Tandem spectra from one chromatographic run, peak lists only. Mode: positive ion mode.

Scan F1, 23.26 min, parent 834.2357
Dominant (>70%): 355.0693,221.0840,357.0671
Major (30-70%): 281.0508,356.0700,149.0446,341.0170
Minor (10-30%): 299.0609,283.0479,147.0654

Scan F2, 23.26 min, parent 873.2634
Dominant (>70%): 813.5717
Major (30-70%): 814.7070
Minor (10-30%): 856.6449,855.6674,843.4286,826.5870,740.5289,823.6796,847.4935
Trace (<10%): 800.1217

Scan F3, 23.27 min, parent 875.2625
Dominant (>70%): 815.5333
Major (30-70%): 816.6124
Minor (10-30%): 550.3707,184.1055,836.8696,639.2671,590.6446
Trace (<10%): 692.5229,845.6491,814.5526

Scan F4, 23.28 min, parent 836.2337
Dominant (>70%): 652.5992
Major (30-70%): 357.0674,221.0841,355.0694,776.5906,356.0703,281.0508
Minor (10-30%): 283.0483,149.0446,358.0676

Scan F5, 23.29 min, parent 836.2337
Dominant (>70%): 776.4896,356.9859
Major (30-70%): 777.4911,355.9835,354.9895,357.9794
Minor (10-30%): 359.0695,282.9695,280.9519,505.0209

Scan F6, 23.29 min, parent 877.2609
Dominant (>70%): 183.9443
Minor (10-30%): 694.6400,817.5649,818.3732,858.3140,676.4065
Trace (<10%): 837.6245,587.2631,859.9540,846.6979

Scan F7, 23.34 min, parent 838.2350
Dominant (>70%): 778.6072,654.6143
Minor (10-30%): 146.9816

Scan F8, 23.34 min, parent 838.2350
Dominant (>70%): 778.6230
Major (30-70%): 779.5901
Trace (<10%): 357.0989,358.0950,359.0869,654.6259

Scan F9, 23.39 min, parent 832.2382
Dominant (>70%): 355.0693
Major (30-70%): 281.0508,221.0841
Minor (10-30%): 341.0174,149.0446,415.0360,299.0611,285.0093,147.0654,266.9985

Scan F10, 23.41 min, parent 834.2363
Dominant (>70%): 355.0693
Major (30-70%): 357.0673,281.0509,221.0838,356.0697,149.0445,184.0733
Minor (10-30%): 341.0169,299.0608,282.0512

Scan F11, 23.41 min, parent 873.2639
Dominant (>70%): 813.5860,812.6628
Major (30-70%): 814.5504
Minor (10-30%): 843.7335,525.4354,855.4767,856.6573,748.5969,854.5484,577.6719

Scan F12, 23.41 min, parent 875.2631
Dominant (>70%): 815.4861
Major (30-70%): 816.4808
Trace (<10%): 691.6019,692.6136,750.8794

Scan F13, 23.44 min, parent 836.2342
Dominant (>70%): 652.5992
Major (30-70%): 776.5923,653.6032
Minor (10-30%): 184.0729,357.0673,146.9815,777.5956,221.0840,356.0702,355.0686

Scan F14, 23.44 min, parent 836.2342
Dominant (>70%): 776.5063
Major (30-70%): 777.5159
Minor (10-30%): 357.0190,356.0080
Trace (<10%): 358.0213,355.0874,359.0938,652.4894,282.9679

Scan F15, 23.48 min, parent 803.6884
Dominant (>70%): 184.0203
Minor (10-30%): 184.9874,784.6197
Trace (<10%): 785.6265

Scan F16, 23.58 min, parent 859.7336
Dominant (>70%): 184.0730
Minor (10-30%): 859.7443,385.2741,386.2767
Trace (<10%): 781.5717

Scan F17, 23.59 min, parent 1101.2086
Dominant (>70%): 237.0789
Minor (10-30%): 238.0791,239.0753
Trace (<10%): 223.0630,311.0974,207.0675,221.0844,163.0597

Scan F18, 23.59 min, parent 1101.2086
Dominant (>70%): 1053.0226
Minor (10-30%): 1069.0427,1084.9449
Trace (<10%): 981.0039,237.0022,831.1087

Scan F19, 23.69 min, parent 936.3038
Dominant (>70%): 237.0542
Minor (10-30%): 311.0681,371.0710
Trace (<10%): 355.0731,206.9994,459.1572,445.0707,429.0468,385.1008,607.1343

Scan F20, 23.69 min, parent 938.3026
Dominant (>70%): 237.0791
Minor (10-30%): 238.0795,239.0756
Trace (<10%): 311.0974

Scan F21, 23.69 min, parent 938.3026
Dominant (>70%): 236.9882
Major (30-70%): 237.9964
Minor (10-30%): 239.0108,311.0682
Trace (<10%): 371.0733,354.9808,206.9734,312.0021,609.0764,313.0574

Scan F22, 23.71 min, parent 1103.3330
Dominant (>70%): 237.0791
Major (30-70%): 238.0796
Minor (10-30%): 239.0756
Trace (<10%): 163.0603,207.0683,223.0645,240.0768

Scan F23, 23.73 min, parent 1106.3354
Dominant (>70%): 237.0792,239.0756
Major (30-70%): 238.0800
Minor (10-30%): 240.0769
Trace (<10%): 163.0605,241.0711,223.0628,1091.2617,313.0936,207.0696

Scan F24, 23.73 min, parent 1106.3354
Dominant (>70%): 1057.0214
Trace (<10%): 1055.3905

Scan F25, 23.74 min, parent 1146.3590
Dominant (>70%): 1128.5406,497.0646
Major (30-70%): 1034.3027,902.7698,789.5797,864.3474,1058.9347
Minor (10-30%): 1127.6559,923.8411,579.3564

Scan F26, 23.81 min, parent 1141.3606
Dominant (>70%): 965.0084,1052.9728
Major (30-70%): 1123.9794,880.4941,837.6340,1103.0458,1056.5299,900.5737
Minor (10-30%): 926.2946,857.3633

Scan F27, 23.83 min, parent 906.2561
Dominant (>70%): 355.0694,341.0175,221.0841
Major (30-70%): 281.0509,359.0281,149.0447,429.0883
Minor (10-30%): 184.0731,225.0427,299.0612

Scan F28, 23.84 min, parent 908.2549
Dominant (>70%): 221.0842,341.0174,355.0695
Major (30-70%): 281.0510,149.0447,357.0674,343.0154,356.0702,359.0282,342.0181

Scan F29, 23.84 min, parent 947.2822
Dominant (>70%): 184.0733
Major (30-70%): 889.6252
Minor (10-30%): 481.0656,148.1779,445.2039,910.2311,279.9831,730.8214,734.2939,929.5695

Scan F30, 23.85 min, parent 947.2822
Dominant (>70%): 911.3443,889.6778
Major (30-70%): 929.6193,928.7715,897.5916,574.6394
Minor (10-30%): 933.6887,930.6221,888.8155,887.5660

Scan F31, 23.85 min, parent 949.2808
Dominant (>70%): 863.5761,912.6171
Major (30-70%): 889.7925,864.7175,890.5345,913.6287,931.6566
Minor (10-30%): 888.5622,911.4929,891.5261

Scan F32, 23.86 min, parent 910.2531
Dominant (>70%): 221.0840,357.0672,343.0151
Major (30-70%): 149.0446,341.0171,355.0693,356.0699,223.0802,281.0507,342.0177

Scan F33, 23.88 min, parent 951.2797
Dominant (>70%): 891.6440,892.7849
Major (30-70%): 933.6091,866.5491,754.4776,306.1477,911.9393,865.7086,862.8604,893.6595

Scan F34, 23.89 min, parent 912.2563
Dominant (>70%): 343.0150,357.0675,223.0807
Major (30-70%): 221.0843,149.0447,283.0479,358.0680,344.0157,359.0632,342.0183

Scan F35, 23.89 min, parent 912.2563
Dominant (>70%): 431.0114,431.9867,432.9787
Major (30-70%): 356.9807,357.9865,358.9711,430.0115,433.9507,355.9871,342.9154

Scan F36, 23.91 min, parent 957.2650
Dominant (>70%): 264.2684
Minor (10-30%): 252.2683,282.2786,265.2715
Trace (<10%): 632.6312,616.6362

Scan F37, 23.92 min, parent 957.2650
Dominant (>70%): 614.6003,632.6208,264.1969
Major (30-70%): 633.5977,615.6874
Minor (10-30%): 837.6853,838.5857,616.6385,896.5973,839.6815

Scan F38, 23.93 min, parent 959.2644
Dominant (>70%): 899.6829
Major (30-70%): 900.6275,940.9393,941.7156
Minor (10-30%): 838.6728,876.7553,633.5637,634.7446,901.6464,614.6690

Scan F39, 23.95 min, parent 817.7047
Dominant (>70%): 184.0079
Minor (10-30%): 184.9737,799.6085,186.0173

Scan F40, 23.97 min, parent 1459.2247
Dominant (>70%): 1336.9515,1322.9727,1410.9789
Major (30-70%): 1160.9910,1248.9352,1234.0774,1443.1068,1372.1866,1234.9551,1424.8856

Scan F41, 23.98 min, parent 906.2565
Dominant (>70%): 355.0693,341.0173,221.0841
Major (30-70%): 281.0508,359.0281,429.0880,149.0447
Minor (10-30%): 299.0612,225.0426,285.0094

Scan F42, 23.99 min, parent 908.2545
Dominant (>70%): 355.0695,221.0840,341.0172,281.0506
Major (30-70%): 149.0446,357.0669,343.0153,356.0702,342.0172,359.0280

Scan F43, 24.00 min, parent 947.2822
Dominant (>70%): 815.5936
Minor (10-30%): 917.6597,644.2877,887.8605,911.3560
Trace (<10%): 822.8316,708.2189,900.5936,918.3800

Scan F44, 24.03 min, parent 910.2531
Dominant (>70%): 357.0672,221.0842,343.0157
Major (30-70%): 149.0446,355.0692,281.0506,283.0472,342.0176,361.0261,223.0800

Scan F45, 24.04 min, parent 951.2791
Dominant (>70%): 862.7930
Major (30-70%): 237.1643,491.4155,728.8580
Minor (10-30%): 848.3804,915.9086,892.8254,563.5561,545.2841,918.6370

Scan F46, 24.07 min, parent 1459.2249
Dominant (>70%): 1335.9567
Major (30-70%): 1321.8678,1410.0430
Minor (10-30%): 1351.8800,1335.1648,1247.8771,1233.7604,1425.9075,1424.0466,1261.8531

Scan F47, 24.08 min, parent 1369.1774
Dominant (>70%): 1337.0347
Minor (10-30%): 1249.0334,1336.3997
Trace (<10%): 1160.8718,1248.1702,1352.9747

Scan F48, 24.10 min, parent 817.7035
Dominant (>70%): 184.0293
Minor (10-30%): 185.0483,799.6668
Trace (<10%): 185.9985

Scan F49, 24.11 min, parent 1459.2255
Dominant (>70%): 1324.0966,1338.1136
Major (30-70%): 1426.0693,1412.1014,1235.9882,1250.0000
Minor (10-30%): 1321.7207,1162.0697,1249.1508,1042.1440

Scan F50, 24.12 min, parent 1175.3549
Dominant (>70%): 237.0789
Minor (10-30%): 238.0792,239.0756
Trace (<10%): 223.0636,207.0700,163.0602,311.0983,727.9425

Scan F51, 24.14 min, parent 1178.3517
Dominant (>70%): 237.0792
Major (30-70%): 239.0756,238.0800
Trace (<10%): 223.0642,163.0600,207.0705,670.2867,298.7343,933.2739

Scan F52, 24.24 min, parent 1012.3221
Dominant (>70%): 237.0792
Minor (10-30%): 238.0799,239.0759
Trace (<10%): 311.0969

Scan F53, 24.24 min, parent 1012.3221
Dominant (>70%): 236.9984
Minor (10-30%): 237.9908,239.0671,311.0715
Trace (<10%): 313.0325,355.0742,371.1078,905.1912,609.0868,683.1634

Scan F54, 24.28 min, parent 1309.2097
Dominant (>70%): 1275.9611
Major (30-70%): 1187.9512
Minor (10-30%): 1292.0396,1099.9592
Trace (<10%): 1186.8822,1114.0641

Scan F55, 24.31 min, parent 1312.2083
Dominant (>70%): 1278.9889
Major (30-70%): 1190.9471
Minor (10-30%): 1278.1736,1295.0675,1103.0133,1294.4117
Trace (<10%): 1189.8608,1116.9727,1189.1147,1116.1293

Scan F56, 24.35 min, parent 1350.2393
Dominant (>70%): 1331.6356
Major (30-70%): 644.6991,1290.5476,1292.9933,1052.6698
Minor (10-30%): 1302.9446,1086.4117,1229.8840,1339.1500,731.3510

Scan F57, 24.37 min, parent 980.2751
Dominant (>70%): 281.0507,341.0172,221.0840,355.0692
Major (30-70%): 149.0446,299.0609,359.0279,415.0361,225.0426
Minor (10-30%): 147.0654

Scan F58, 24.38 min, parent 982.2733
Dominant (>70%): 281.0507,221.0839,341.0172,149.0447
Major (30-70%): 355.0695,299.0612,359.0284,147.0654,343.0152,342.0177

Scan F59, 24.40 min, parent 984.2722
Dominant (>70%): 221.0839,281.0509,149.0445,341.0173,343.0145
Major (30-70%): 357.0670,283.0476,342.0182,282.0511,147.0655

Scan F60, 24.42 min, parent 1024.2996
Dominant (>70%): 1005.4578
Major (30-70%): 904.5777,995.7288,936.9113,980.5651,802.9981,966.6257
Minor (10-30%): 989.9302,987.5574,1006.5383

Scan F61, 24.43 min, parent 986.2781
Dominant (>70%): 431.1153,283.1030,433.0884,507.1339,432.1033
Major (30-70%): 505.1555,281.0802,282.1087,506.1218,357.0941

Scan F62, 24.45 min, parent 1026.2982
Dominant (>70%): 977.2562,910.4592
Major (30-70%): 403.4440,1007.6605,852.7312,681.5272,905.1375,938.9879,575.3746,937.0718

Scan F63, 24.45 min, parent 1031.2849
Dominant (>70%): 1014.7124,973.6520
Major (30-70%): 849.5150,947.7371,402.1775,972.4724,983.8101,430.1212,629.4578,969.7692

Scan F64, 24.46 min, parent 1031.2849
Dominant (>70%): 971.4584
Major (30-70%): 1012.7569,988.5454,1013.7153,982.3416,1000.6534,773.5281,989.2360
Minor (10-30%): 891.7733,878.8380

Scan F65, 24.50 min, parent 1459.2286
Dominant (>70%): 1425.1910
Major (30-70%): 1442.8557,1337.0326
Minor (10-30%): 1362.7104,1026.9375,1234.6913,1426.0450,1232.9381,1249.1671,1263.1013

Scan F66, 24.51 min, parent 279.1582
Dominant (>70%): 149.0232

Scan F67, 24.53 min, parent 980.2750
Dominant (>70%): 281.0509,341.0174,221.0841,355.0694
Major (30-70%): 149.0447,359.0283,299.0612,415.0362,225.0424,147.0655

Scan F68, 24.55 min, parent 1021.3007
Dominant (>70%): 878.6361
Major (30-70%): 961.7849,739.4465,905.6453,716.4883,963.5004
Minor (10-30%): 1002.8257,985.4996,402.1535,325.1156

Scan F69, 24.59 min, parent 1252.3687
Dominant (>70%): 237.0791
Minor (10-30%): 239.0751,238.0793
Trace (<10%): 925.5709,380.4553,189.8656,202.7841,381.0378,519.2592,223.0643

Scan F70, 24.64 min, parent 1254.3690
Dominant (>70%): 1205.1390
Minor (10-30%): 1204.2035

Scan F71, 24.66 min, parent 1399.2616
Dominant (>70%): 1277.0192
Major (30-70%): 1188.9797
Minor (10-30%): 1276.3986,1364.9723,1293.1184,1262.8213,1350.9868
Trace (<10%): 1367.0182,1188.2864,1292.3997

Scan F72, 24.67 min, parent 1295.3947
Dominant (>70%): 658.6245,659.5646
Minor (10-30%): 1206.9485,1277.2418,1245.9023,1279.2473,1072.8625,1142.1769
Trace (<10%): 1237.0842,1277.9341

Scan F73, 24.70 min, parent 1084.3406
Dominant (>70%): 237.0196
Minor (10-30%): 238.0225,311.1085
Trace (<10%): 371.1588,355.0486,356.0451,385.1021,430.1108,608.1990,267.0013

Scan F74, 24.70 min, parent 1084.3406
Dominant (>70%): 237.0000
Minor (10-30%): 311.0140,355.0041
Trace (<10%): 370.9896,607.0860,385.0607,281.0392,428.9856,681.0536,533.0308

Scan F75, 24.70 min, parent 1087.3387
Dominant (>70%): 237.0791
Major (30-70%): 238.0799
Minor (10-30%): 239.0757
Trace (<10%): 223.0643,207.0683,240.0775

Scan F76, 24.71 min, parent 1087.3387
Dominant (>70%): 237.0944
Major (30-70%): 238.1803
Minor (10-30%): 239.1636,355.1743,311.2015,371.1805,356.2267
Trace (<10%): 312.0501,832.1464,313.1924

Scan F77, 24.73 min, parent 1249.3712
Dominant (>70%): 1201.1959
Minor (10-30%): 1200.4819,1216.9180,979.1412
Trace (<10%): 1199.6736,1232.9850

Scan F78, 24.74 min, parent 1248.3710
Dominant (>70%): 1199.2072
Minor (10-30%): 1198.4554,1214.8857
Trace (<10%): 976.9964,1127.0176

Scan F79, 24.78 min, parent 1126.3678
Dominant (>70%): 697.3939
Major (30-70%): 1109.6794,1074.5974,1091.7740,1096.6381,1076.9194,1067.1327,475.3822,1108.9572,1077.9315

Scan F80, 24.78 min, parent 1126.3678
Dominant (>70%): 1108.2791,1067.9059,1068.7787
Major (30-70%): 1066.7484,1041.5985,1075.8522,1006.0411,1008.5067,1065.9319,1109.7106

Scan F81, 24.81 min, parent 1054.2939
Dominant (>70%): 281.0508,221.0840,355.0693
Major (30-70%): 341.0173,149.0446,356.0698,299.0612,225.0424,359.0280,282.0512

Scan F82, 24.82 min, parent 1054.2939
Dominant (>70%): 221.0841,355.0693,281.0508
Major (30-70%): 341.0176,149.0446,299.0609,415.0361,359.0287,147.0653,225.0426

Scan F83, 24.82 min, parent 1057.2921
Dominant (>70%): 221.0840,281.0508,355.0691
Major (30-70%): 149.0445,356.0698,341.0172,225.0426,357.0670,299.0611,282.0511

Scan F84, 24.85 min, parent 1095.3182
Dominant (>70%): 1058.7534,1077.7611
Major (30-70%): 952.8826
Minor (10-30%): 1074.7233,906.1422,1035.4932,856.7879,977.4625

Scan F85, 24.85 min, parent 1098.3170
Dominant (>70%): 816.6980
Major (30-70%): 1080.5217,995.8930
Minor (10-30%): 980.3029,1039.6637,865.8259,504.0072,1016.3913
Trace (<10%): 894.6298,428.9680

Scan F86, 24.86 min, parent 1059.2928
Dominant (>70%): 221.0843,281.0508,149.0448,357.0672
Major (30-70%): 283.0481,343.0151,356.0703,355.0693,223.0807,282.0511

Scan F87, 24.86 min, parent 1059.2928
Dominant (>70%): 356.9897,354.9910
Major (30-70%): 355.9993,357.9739,430.9697,280.9650,282.9431,505.9962,431.9657,505.0114

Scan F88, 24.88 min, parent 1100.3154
Dominant (>70%): 1051.1675
Major (30-70%): 1092.4972,1042.0696,917.9622
Minor (10-30%): 1084.2864,1074.8367,1042.7866,340.9523,1075.4940,885.5685

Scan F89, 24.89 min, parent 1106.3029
Dominant (>70%): 1074.7305,1088.0166
Major (30-70%): 988.6036,989.6126,1075.7991,702.4436,778.4263,1093.2877,684.6017
Minor (10-30%): 943.7773

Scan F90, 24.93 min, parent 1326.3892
Dominant (>70%): 237.0790
Major (30-70%): 238.0792
Minor (10-30%): 239.0750
Trace (<10%): 207.0682,311.0961,223.0645,240.0762,149.0445

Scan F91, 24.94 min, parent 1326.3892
Dominant (>70%): 1277.2059
Major (30-70%): 1276.5773
Trace (<10%): 1055.2335

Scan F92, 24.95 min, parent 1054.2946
Dominant (>70%): 221.0840,281.0507,355.0690
Major (30-70%): 341.0173,149.0445,299.0606,356.0706,225.0425,342.0170
Minor (10-30%): 282.0515

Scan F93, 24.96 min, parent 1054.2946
Dominant (>70%): 355.0692,281.0508,221.0841
Major (30-70%): 341.0174,149.0446,299.0611,225.0425,415.0356,359.0280
Minor (10-30%): 147.0653

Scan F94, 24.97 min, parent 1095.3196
Dominant (>70%): 1079.6366,1002.5984,1074.9839
Major (30-70%): 1088.7876,1061.2848,1051.6234,816.7762
Minor (10-30%): 1038.7473,1070.4340,281.2350

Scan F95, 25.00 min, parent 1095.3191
Dominant (>70%): 1077.8931,704.7414,1037.6033
Major (30-70%): 1046.7368,810.4198,880.4850,1076.8484,1078.6848,956.7806,893.8160

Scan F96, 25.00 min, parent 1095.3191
Dominant (>70%): 1077.7051,813.4290,785.5051
Major (30-70%): 1037.9169,787.5688,1075.8069,963.5267,1065.6056,1062.5764,788.6646

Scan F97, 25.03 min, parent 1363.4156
Dominant (>70%): 1345.9290
Major (30-70%): 1344.0443,1314.0699,1345.2189,1245.4375,1275.0380
Minor (10-30%): 958.5452,1308.4468,1303.8046,1224.9281

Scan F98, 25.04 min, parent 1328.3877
Dominant (>70%): 1279.2053
Major (30-70%): 1278.5833
Trace (<10%): 1057.1228

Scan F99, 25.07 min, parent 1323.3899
Dominant (>70%): 237.0790
Minor (10-30%): 238.0804,207.0685,223.0633
Trace (<10%): 311.0985,1237.8358,207.0335,543.5887,163.0607

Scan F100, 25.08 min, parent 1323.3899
Dominant (>70%): 1274.0845
Minor (10-30%): 673.5747,672.5866
Trace (<10%): 1051.9601

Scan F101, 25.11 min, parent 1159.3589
Dominant (>70%): 237.0929
Major (30-70%): 311.0046,238.9976,355.1049
Minor (10-30%): 238.0131,429.0528,608.0482,281.0312,357.0490,683.1780

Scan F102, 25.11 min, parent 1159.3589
Dominant (>70%): 237.0352
Minor (10-30%): 238.0753,355.0078,311.0790,281.0253,371.1189,385.1296,903.8824,356.1562,1052.3015

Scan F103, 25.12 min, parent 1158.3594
Dominant (>70%): 237.0322
Major (30-70%): 311.2108,355.1439
Minor (10-30%): 371.2261,903.0711,341.0743,459.1098,385.2465,281.0512,429.0776

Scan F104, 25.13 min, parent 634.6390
Dominant (>70%): 265.2718,264.2686
Minor (10-30%): 266.2747,283.2822,282.2790,616.6360,253.2719
Trace (<10%): 252.2684,634.6449,368.3885

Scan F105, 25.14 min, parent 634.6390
Dominant (>70%): 616.5474
Major (30-70%): 265.1954,264.1997
Minor (10-30%): 266.1877,615.6053,604.5616
Trace (<10%): 283.1888

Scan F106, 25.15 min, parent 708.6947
Dominant (>70%): 650.5417
Major (30-70%): 632.6793
Minor (10-30%): 690.5390,691.5926,672.8826,523.5157
Trace (<10%): 673.9110,435.2727,341.2734,409.2611

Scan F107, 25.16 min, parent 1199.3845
Dominant (>70%): 1182.7878
Major (30-70%): 1149.5278
Minor (10-30%): 1060.9624,1084.5616,1172.2799,1057.5400,1141.9271,879.5992,1158.6735,1181.7924

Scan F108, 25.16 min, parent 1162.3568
Dominant (>70%): 237.0398,238.0982,1130.2618
Major (30-70%): 372.1389,312.1821,239.1201,283.2345,759.3597,1144.9796
Minor (10-30%): 281.2579

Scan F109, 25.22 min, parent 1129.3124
Dominant (>70%): 221.0841,281.0508,341.0172
Major (30-70%): 355.0690,149.0445,225.0424,299.0610,207.0319,359.0283,356.0703

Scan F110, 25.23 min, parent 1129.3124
Dominant (>70%): 221.0840,281.0507,341.0172,355.0690
Major (30-70%): 149.0445,225.0425,359.0280,299.0612,356.0698,147.0654

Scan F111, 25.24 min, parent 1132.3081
Dominant (>70%): 221.0840,281.0509
Major (30-70%): 149.0446,355.0692,357.0679,341.0173,225.0429,343.0156,282.0512,283.0489

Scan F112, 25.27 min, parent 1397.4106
Dominant (>70%): 237.0791
Minor (10-30%): 238.0797,223.0633
Trace (<10%): 239.0750,163.0608,207.0671,311.0995

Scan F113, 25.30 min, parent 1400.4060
Dominant (>70%): 237.0789
Minor (10-30%): 238.0793,239.0750
Trace (<10%): 207.0669,223.0635,163.0585

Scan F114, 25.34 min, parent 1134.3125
Dominant (>70%): 430.9945,356.9684,431.9778
Major (30-70%): 354.9849,358.0674,432.9988,355.9628,430.0018,342.9463,359.0403

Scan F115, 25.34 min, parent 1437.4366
Dominant (>70%): 1435.8676,1400.9495,1352.2280,1348.7616
Major (30-70%): 785.4242,1215.0793
Minor (10-30%): 1419.8624,1401.6747,1380.6316,1317.5374

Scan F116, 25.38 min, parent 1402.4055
Dominant (>70%): 237.0793
Major (30-70%): 239.0764,238.0794
Minor (10-30%): 223.0646,524.6746,1214.7230,339.8539,1157.4237,955.7662,334.0444

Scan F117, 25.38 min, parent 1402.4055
Dominant (>70%): 1353.1949
Minor (10-30%): 1352.4164
Trace (<10%): 1131.3076,1130.3062

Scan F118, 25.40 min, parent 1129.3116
Dominant (>70%): 221.0840,281.0510
Major (30-70%): 355.0695,341.0165,149.0445,225.0425,299.0615
Minor (10-30%): 207.0319,356.0699,147.0655

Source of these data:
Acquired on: LTQ Velos ETD
This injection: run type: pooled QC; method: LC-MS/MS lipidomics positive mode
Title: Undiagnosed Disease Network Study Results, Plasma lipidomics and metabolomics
